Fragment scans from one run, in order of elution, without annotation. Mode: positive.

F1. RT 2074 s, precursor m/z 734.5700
184.030 100
716.419 23
549.532 19
717.609 13
185.054 8
699.503 6
676.518 3
636.732 3

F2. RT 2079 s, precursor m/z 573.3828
555.400 100
554.427 37
556.392 21
515.433 17
513.397 13
537.477 13
517.376 9
475.524 9
441.416 8
510.521 8

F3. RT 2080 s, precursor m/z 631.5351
519.468 100
476.486 22
613.490 8
364.314 6
520.396 5
502.505 4
347.256 3

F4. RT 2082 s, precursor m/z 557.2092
540.034 100
538.706 17
183.125 8
340.097 7
540.859 4
371.249 4
299.265 3

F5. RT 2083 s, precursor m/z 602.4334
584.581 100
585.481 78
515.405 56
299.303 29
567.420 18
566.451 17
544.508 17
497.401 17
291.166 14
546.385 13

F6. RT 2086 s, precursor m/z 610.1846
355.070 100
285.010 93
299.062 50
221.085 48
149.045 41
239.095 34
281.052 22
400.985 22
418.996 19
167.056 18

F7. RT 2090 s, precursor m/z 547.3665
529.418 100
530.507 63
489.532 15
528.506 14
487.374 13
511.545 10
488.582 7
491.313 7
503.539 7
473.332 7

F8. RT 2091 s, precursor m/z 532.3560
232.098 100
514.321 28
515.359 22
476.257 15
233.166 8
234.153 7
497.340 7
474.447 5
496.424 5
472.377 4

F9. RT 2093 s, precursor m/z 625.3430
607.367 100
567.399 17
608.319 14
565.394 11
549.361 9
370.147 9
477.424 8
341.204 8
569.385 7
417.262 7

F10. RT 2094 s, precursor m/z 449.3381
431.430 100
393.203 22
432.349 18
391.409 17
389.337 16
433.241 13
413.367 11
430.807 11
405.331 9
255.098 7

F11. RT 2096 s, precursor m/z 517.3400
461.273 100
405.210 88
404.208 50
517.336 32
460.270 24
403.204 8
349.147 6
348.144 6

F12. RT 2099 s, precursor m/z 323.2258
323.225 100
305.249 52
265.266 14
245.163 11
306.200 9
263.201 7
211.240 6
209.129 5
235.228 5
179.173 5

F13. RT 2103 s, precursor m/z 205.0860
149.132 100
135.117 92
188.164 82
203.086 77
163.112 74
177.127 72
94.871 42
96.943 41
105.035 37
190.062 36

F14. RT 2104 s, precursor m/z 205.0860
149.115 100
163.106 58
134.171 49
147.023 42
121.151 34
161.075 27
73.093 19
135.142 19
164.043 14
166.948 9

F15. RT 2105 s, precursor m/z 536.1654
299.062 100
281.051 49
415.037 44
149.045 43
344.977 19
167.056 17
359.029 16
221.084 9
223.064 9
341.018 7

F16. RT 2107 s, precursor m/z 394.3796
376.300 100
377.230 73
336.303 37
358.370 19
282.174 16
352.381 15
335.300 15
334.364 13
151.081 13
281.161 13

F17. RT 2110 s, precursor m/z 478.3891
460.275 100
461.314 96
478.385 95
418.354 16
443.334 12
358.337 12
419.420 12
433.504 10
391.418 9
420.334 8

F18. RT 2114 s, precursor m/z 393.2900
281.184 100
375.358 92
280.234 79
149.074 71
150.063 59
151.036 46
113.144 32
262.265 25
114.118 24
279.158 24

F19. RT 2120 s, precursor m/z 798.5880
184.074 100
207.998 34
270.315 12
162.956 10
591.532 9
557.537 5
305.047 5
794.188 5
116.113 4
658.511 4

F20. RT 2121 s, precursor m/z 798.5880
739.533 100
780.570 47
713.511 29
657.706 22
711.668 14
529.408 13
781.570 12
738.018 10
700.727 10
207.965 10

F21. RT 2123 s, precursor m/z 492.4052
474.410 100
475.428 80
432.363 17
285.276 15
433.407 14
434.372 11
373.179 9
456.367 9
407.227 8
436.349 8

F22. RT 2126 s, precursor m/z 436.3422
436.344 100
98.984 31
149.024 23
418.374 7
374.757 7
244.057 7
393.298 6
258.725 6
381.959 5
352.152 5

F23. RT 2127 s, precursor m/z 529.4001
473.282 100
417.219 92
267.115 18
211.052 9
361.156 7
262.918 5

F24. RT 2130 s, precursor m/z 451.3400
433.383 100
391.358 24
392.345 21
434.409 16
415.403 8
410.339 7
123.114 6
395.292 5
393.473 5
329.251 5

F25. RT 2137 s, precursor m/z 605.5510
605.559 100
587.409 14
265.194 12
267.233 7
545.411 6
588.575 5
247.217 5
531.497 4
321.327 2
266.288 2

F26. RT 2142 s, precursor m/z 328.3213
298.290 100
311.298 92
310.267 77
254.188 8
240.272 7
72.085 7
198.182 5
268.228 5
280.254 4
226.220 4

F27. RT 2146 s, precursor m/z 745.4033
503.331 100
623.339 68
193.041 43
399.206 42
625.368 39
313.167 30
295.114 27
401.248 24
505.335 21
297.133 17

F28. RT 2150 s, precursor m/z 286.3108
268.313 100
269.145 32
177.092 18
226.208 9
270.024 6
251.162 5
241.100 5
250.162 5
85.118 4
254.281 4

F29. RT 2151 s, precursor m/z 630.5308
518.450 100
476.458 12
475.431 7
519.405 3

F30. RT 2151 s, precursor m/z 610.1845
355.070 100
285.010 28
299.062 24
221.085 23
239.095 18
149.045 16
281.052 12
415.037 11
400.985 11
418.996 9

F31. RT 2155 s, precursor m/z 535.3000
415.248 100
413.247 94
207.081 61
517.440 61
311.078 38
337.279 15
193.126 13
233.077 13
457.266 11
335.228 11

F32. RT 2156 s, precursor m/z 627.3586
609.460 100
610.549 24
542.625 22
507.471 21
567.401 21
569.383 17
591.411 12
582.056 12
521.510 11
329.207 10

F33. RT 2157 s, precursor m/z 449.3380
371.209 100
255.117 90
431.468 41
389.270 19
372.222 16
117.091 14
393.371 12
391.373 8
432.373 6
440.921 6

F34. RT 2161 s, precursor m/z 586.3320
429.280 100
447.214 77
351.177 64
221.099 36
464.320 33
178.998 21
568.428 17
219.079 16
261.213 15
325.240 12

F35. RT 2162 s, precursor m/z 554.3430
207.096 100
519.335 48
221.131 24
441.293 11
536.545 10
325.216 10
537.491 10
311.177 9
129.026 6
117.097 6

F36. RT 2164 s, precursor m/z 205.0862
187.074 100
149.103 71
145.110 68
188.133 57
135.133 51
201.240 30
109.052 27
147.897 25
146.881 17
170.108 15

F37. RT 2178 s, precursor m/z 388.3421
371.194 100
388.346 83
370.267 62
332.208 9
353.192 9
346.362 6
303.113 6
330.203 6
297.267 5
325.148 5

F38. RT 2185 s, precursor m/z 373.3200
261.164 100
260.160 68
243.124 23
242.145 20
129.011 20
259.169 19
147.004 16
130.021 13
148.022 12
130.991 12

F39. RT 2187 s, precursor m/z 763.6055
184.074 100
185.077 30
186.078 13
578.521 6
455.219 4

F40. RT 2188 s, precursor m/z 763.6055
393.311 100
578.604 53
745.629 17
429.279 7
577.676 7
455.123 6
665.456 5
184.056 5
703.575 4
746.538 4

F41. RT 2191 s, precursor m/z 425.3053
369.289 100
407.415 68
341.260 21
408.425 18
365.326 15
370.353 12
323.356 10
351.248 9
367.264 9
267.245 9

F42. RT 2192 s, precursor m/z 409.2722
391.366 100
353.374 23
349.310 22
373.302 13
123.073 9
207.195 7
392.409 7
238.291 6
351.268 5
295.256 5

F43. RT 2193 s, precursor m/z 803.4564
785.814 100
618.528 94
184.084 30
767.476 27
743.250 25
463.254 22
744.544 17
521.422 16
786.577 16
768.415 16

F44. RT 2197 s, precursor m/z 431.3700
320.951 100
413.285 72
318.939 61
343.033 46
237.146 35
353.261 17
311.325 15
375.324 14
335.337 12
223.148 12

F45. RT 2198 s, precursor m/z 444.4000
427.340 100
426.448 90
429.169 35
386.352 19
384.353 18
409.369 17
400.403 12
311.212 12
283.161 11
258.282 11

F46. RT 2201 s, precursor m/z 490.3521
473.321 100
472.354 25
455.174 20
329.134 14
434.326 4
151.135 4
430.356 4
431.382 4
405.315 3
433.494 3

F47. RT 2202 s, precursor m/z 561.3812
543.449 100
544.673 20
501.536 18
503.517 17
525.355 14
500.847 9
461.406 8
441.383 8
504.377 8
341.174 8

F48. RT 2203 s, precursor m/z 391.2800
279.096 100
149.010 83
113.062 31
260.943 22
166.983 21
71.054 11
373.353 5
279.785 3

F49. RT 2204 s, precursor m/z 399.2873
299.200 100
279.262 39
381.368 25
255.169 14
199.043 13
143.029 6
353.433 6
273.174 4
339.316 4

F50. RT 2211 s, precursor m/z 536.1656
299.062 100
281.051 47
415.037 45
149.045 44
167.056 20
344.977 19
359.029 15
223.064 10
221.085 8
117.070 7

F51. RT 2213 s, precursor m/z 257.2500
103.089 100
187.204 64
201.201 60
89.052 58
117.093 56
173.159 54
159.160 38
215.184 31
145.119 31
237.296 25

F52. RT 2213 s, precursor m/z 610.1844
355.070 100
285.010 27
299.062 23
221.084 23
239.095 19
149.045 16
281.051 11
415.037 11
400.985 10
418.996 8

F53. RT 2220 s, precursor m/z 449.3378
431.381 100
389.362 21
432.353 13
413.479 13
391.250 9
393.325 9
375.393 9
433.198 8
123.153 6
392.360 6

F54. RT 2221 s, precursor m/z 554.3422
207.079 100
519.305 64
221.119 23
537.466 21
325.189 12
441.218 11
536.450 10
311.189 8
117.074 7
129.078 5

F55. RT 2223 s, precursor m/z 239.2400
221.182 100
179.158 18
125.151 14
105.087 12
150.962 12
123.123 12
97.110 11
133.178 11
165.185 11
193.238 10

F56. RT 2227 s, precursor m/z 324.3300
307.347 100
289.324 44
306.334 12
212.242 8
254.311 7
156.143 5
198.196 5
226.232 4
135.162 3
219.258 3

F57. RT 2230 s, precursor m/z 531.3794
475.401 100
513.388 59
514.319 29
474.675 13
485.349 9
471.231 9
419.229 8
473.385 8
411.334 8
487.282 7

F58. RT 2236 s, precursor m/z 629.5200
629.523 100
431.337 70
517.398 55
475.399 42
543.462 17
363.274 14
487.400 7
140.107 6
461.334 5
388.283 5

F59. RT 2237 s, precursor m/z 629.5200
517.478 100
543.541 19
431.410 18
487.398 7
475.468 6
518.438 5
461.395 5
612.506 5
611.585 4

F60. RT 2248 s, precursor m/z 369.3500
243.226 100
233.217 64
259.181 60
257.145 57
161.131 53
310.305 50
287.276 49
215.131 48
203.093 46
189.115 46

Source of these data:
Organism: Homo sapiens
Acquired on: LTQ Orbitrap Velos
Preparation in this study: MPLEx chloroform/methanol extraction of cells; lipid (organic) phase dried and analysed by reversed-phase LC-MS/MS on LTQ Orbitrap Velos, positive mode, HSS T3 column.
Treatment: icMERS-CoV infection
Extract: MPLEx chloroform/methanol, lipid phase
Method: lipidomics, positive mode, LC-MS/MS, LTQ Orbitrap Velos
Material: primary human airway epithelial cells
Time: 48 h
Data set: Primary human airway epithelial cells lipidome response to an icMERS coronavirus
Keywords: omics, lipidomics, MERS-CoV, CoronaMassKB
